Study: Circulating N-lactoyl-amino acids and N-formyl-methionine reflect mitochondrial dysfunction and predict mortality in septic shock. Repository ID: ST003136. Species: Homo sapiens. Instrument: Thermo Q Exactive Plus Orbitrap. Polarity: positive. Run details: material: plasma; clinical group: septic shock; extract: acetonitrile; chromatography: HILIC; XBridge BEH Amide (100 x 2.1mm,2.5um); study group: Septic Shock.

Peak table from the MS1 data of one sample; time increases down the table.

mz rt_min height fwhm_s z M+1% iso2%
631.394 4.12 1.5e5 8 - - -
228.026 4.12 1.5e5 9 - - -
150.055 4.12 1.4e5 7 - - -
186.032 4.12 1.3e5 7 - - -
655.232 4.12 1.3e5 10 - - -
111.092 4.12 1.1e5 22 - - -
314.149 4.12 1.1e5 15 - - -
104.062 4.12 1.0e5 6 - - -
170.092 4.12 9.8e4 14 - - -
92.037 4.12 8.5e4 71 - - -
226.024 4.12 8.1e4 7 - - -
418.143 4.12 7.5e4 13 - - -
176.139 4.12 7.4e4 27 - - -
172.119 4.12 7.4e4 19 - - -
810.598 4.12 7.0e4 13 - - -
408.179 4.12 6.5e4 15 - - -
446.192 4.14 1.1e6 6 1 23 -
339.166 4.14 8.5e5 6 - - -
275.124 4.14 4.7e5 7 - - -
115.075 4.14 4.1e5 7 - - -
163.086 4.14 3.2e5 8 - - -
174.055 4.14 2.4e5 7 - - -
472.211 4.14 2.2e5 5 - - -
455.177 4.14 1.9e5 5 - - -
563.298 4.14 1.1e5 5 - - -
399.325 4.14 1.1e5 9 - - -
188.034 4.14 8.8e4 11 - - -
578.337 4.14 8.0e4 5 - - -
130.050 4.16 8.6e5 7 - - -
646.415 4.16 8.0e5 7 1 43 -
253.056 4.16 5.7e5 8 1 13 -
794.468 4.16 4.0e5 6 1 49 -
451.136 4.16 4.0e5 10 1 30 -
651.371 4.16 4.0e5 8 1 44 -
489.197 4.16 3.9e5 5 - - -
261.094 4.16 3.1e5 8 - - -
534.311 4.16 2.3e5 5 - - -
264.086 4.16 1.7e5 5 - - -
513.267 4.16 1.7e5 7 1 37 -
234.167 4.16 1.6e5 6 - - -
297.105 4.16 1.6e5 7 - - -
448.305 4.16 1.5e5 6 - - -
166.063 4.16 1.5e5 9 - - -
673.352 4.16 1.4e5 8 - - -
206.045 4.16 1.3e5 10 - - -
431.097 4.16 1.3e5 5 - - -
120.067 4.16 1.1e5 8 - - -
214.143 4.16 1.0e5 10 - - -
173.081 4.16 1.0e5 6 - - -
325.077 4.16 1.0e5 6 - - -
676.210 4.16 8.6e4 8 - - -
397.110 4.16 8.1e4 6 - - -
87.055 4.16 6.4e4 50 - - -
210.050 4.18 8.8e5 9 1 9 -
154.061 4.18 8.2e5 5 - - -
490.285 4.18 3.6e5 5 - - -
591.317 4.18 3.4e5 7 1 54 -
654.229 4.18 2.6e5 12 - - -
508.311 4.18 1.4e5 8 - - -
664.368 4.18 9.8e4 6 - - -
629.389 4.18 9.2e4 9 - - -
217.118 4.18 7.2e4 11 - - -
159.076 4.18 7.1e4 8 - - -
449.199 4.18 7.1e4 5 - - -
417.336 4.18 7.1e4 5 - - -
301.089 4.18 6.5e4 27 - - -
833.297 4.18 6.2e4 10 - - -
356.071 4.20 7.1e5 6 1 20 33
446.259 4.20 5.9e5 5 - - -
444.222 4.20 5.4e5 6 1 19 -
268.090 4.20 5.2e5 6 - - -
256.118 4.20 5.2e5 7 1 13 -
203.053 4.20 5.1e5 10 - - -
186.076 4.20 2.4e5 8 - - -
74.071 4.20 2.2e5 6 - - -
620.400 4.20 1.7e5 6 - - -
135.003 4.20 1.5e5 14 - - -
284.064 4.20 1.3e5 5 - - -
249.090 4.20 9.7e4 5 - - -
309.142 4.20 8.3e4 4 - - -
260.075 4.20 8.2e4 5 - - -
185.128 4.20 7.5e4 7 - - -
767.281 4.20 7.0e4 5 - - -
250.093 4.20 6.6e4 5 - - -
141.066 4.20 6.4e4 8 - - -
402.233 4.22 6.8e5 6 - - -
326.146 4.22 3.3e5 7 - - -
304.161 4.22 3.2e5 7 - - -
220.064 4.22 3.0e5 6 - - -
131.081 4.22 2.3e5 11 - - -
223.021 4.22 2.2e5 7 - - -
242.046 4.22 1.1e5 5 - - -
511.284 4.22 8.8e4 8 - - -
182.093 4.22 8.5e4 5 - - -
378.053 4.22 8.0e4 6 - - -
760.484 4.22 7.7e4 4 - - -
358.207 4.24 8.9e5 6 1 14 -
130.109 4.24 6.6e5 6 - - -
176.066 4.24 4.3e5 6 - - -
456.201 4.24 3.4e5 7 1 31 -
304.212 4.24 3.1e5 14 - - -
183.074 4.24 2.8e5 5 - - -
438.269 4.24 2.4e5 7 1 19 -
245.092 4.24 2.4e5 6 1 25 -
188.092 4.24 2.4e5 6 - - -
235.019 4.24 2.0e5 5 - - -
161.092 4.24 1.5e5 6 - - -
443.225 4.24 1.5e5 6 - - -
285.084 4.24 1.4e5 5 - - -
745.871 4.24 1.3e5 6 - - -
363.162 4.24 1.2e5 6 - - -
197.053 4.24 1.1e5 5 - - -
341.180 4.24 1.1e5 5 - - -
175.108 4.24 1.1e5 7 - - -
203.081 4.24 8.0e4 5 - - -
489.299 4.24 7.5e4 6 - - -
227.200 4.24 6.4e4 7 - - -
273.048 4.26 6.6e5 6 - - -
237.087 4.26 2.4e5 6 - - -
319.136 4.26 2.3e5 5 - - -
364.130 4.26 2.3e5 8 - - -
366.187 4.26 1.9e5 6 - - -
190.107 4.26 1.5e5 11 - - -
184.064 4.26 1.3e5 5 - - -
286.114 4.26 1.0e5 10 - - -
170.081 4.26 8.1e4 7 - - -
173.129 4.26 7.3e4 8 - - -
146.118 4.26 7.0e4 7 - - -
219.076 4.26 6.6e4 6 - - -
256.104 4.26 6.6e4 5 - - -
314.181 4.28 8.3e5 6 1 13 -
176.029 4.28 4.1e5 5 - - -
402.285 4.28 3.2e5 7 1 25 -
150.077 4.28 1.6e5 8 - - -
154.084 4.28 1.5e5 6 - - -
563.246 4.28 1.1e5 10 - - -
103.050 4.28 1.1e5 8 - - -
227.089 4.28 7.8e4 5 - - -
90.055 4.30 3.0e5 8 - - -
132.066 4.30 2.4e5 7 - - -
190.155 4.30 1.3e5 5 - - -
277.105 4.30 1.3e5 6 - - -
640.368 4.30 6.9e4 6 - - -
380.095 4.32 4.1e5 5 - - -
289.040 4.32 3.5e5 8 - - -
196.060 4.32 2.6e5 5 - - -
283.032 4.32 2.4e5 7 - - -
230.139 4.32 2.4e5 7 - - -
280.104 4.32 2.3e5 12 - - -
225.084 4.32 2.2e5 5 - - -
121.028 4.32 2.0e5 5 - - -
533.110 4.32 1.8e5 6 - - -
618.384 4.32 1.8e5 7 1 35 -
598.088 4.32 1.7e5 6 - - -
558.290 4.32 1.6e5 10 - - -
200.092 4.32 1.6e5 11 - - -
203.103 4.32 1.2e5 6 - - -
313.187 4.32 1.2e5 5 - - -
604.108 4.32 1.2e5 5 - - -
369.129 4.32 1.1e5 5 - - -
97.076 4.32 9.2e4 17 - - -
192.102 4.32 9.2e4 7 - - -
70.065 4.32 8.2e4 12 - - -
183.076 4.32 7.1e4 11 - - -
223.107 4.32 7.0e4 6 - - -
305.015 4.32 6.2e4 6 - - -
270.155 4.34 1.0e6 5 1 12 -
396.043 4.34 8.2e5 6 1 13 7
245.077 4.34 7.7e5 6 - - -
142.086 4.34 6.5e5 7 1 9 -
519.088 4.34 6.5e5 7 1 23 13
275.110 4.34 5.3e5 5 - - -
576.106 4.34 5.2e5 7 1 22 -
582.126 4.34 3.5e5 6 - - -
561.072 4.34 2.9e5 7 1 21 42
374.035 4.34 2.9e5 6 - - -
203.116 4.34 2.8e5 10 - - -
209.056 4.34 2.6e5 7 - - -
324.058 4.34 1.9e5 6 - - -
126.012 4.34 1.6e5 6 - - -
546.254 4.34 1.5e5 7 - - -
158.129 4.34 1.4e5 8 - - -
210.021 4.34 1.4e5 6 - - -
125.004 4.34 1.3e5 6 - - -
155.045 4.34 1.2e5 7 - - -
751.287 4.34 1.1e5 6 1 45 -
263.139 4.34 1.1e5 6 - - -
390.009 4.34 1.0e5 6 - - -
184.528 4.34 1.0e5 6 - - -
71.060 4.34 9.5e4 10 - - -
167.027 4.34 9.5e4 6 - - -
551.210 4.34 9.3e4 6 - - -
352.053 4.34 8.4e4 5 - - -
156.022 4.34 7.7e4 6 - - -
174.112 4.34 7.5e4 7 - - -
368.048 4.34 7.0e4 5 - - -
224.116 4.34 6.5e4 6 - - -
136.037 4.34 6.3e4 13 - - -
609.057 4.34 6.2e4 5 - - -
403.189 4.34 6.2e4 10 - - -
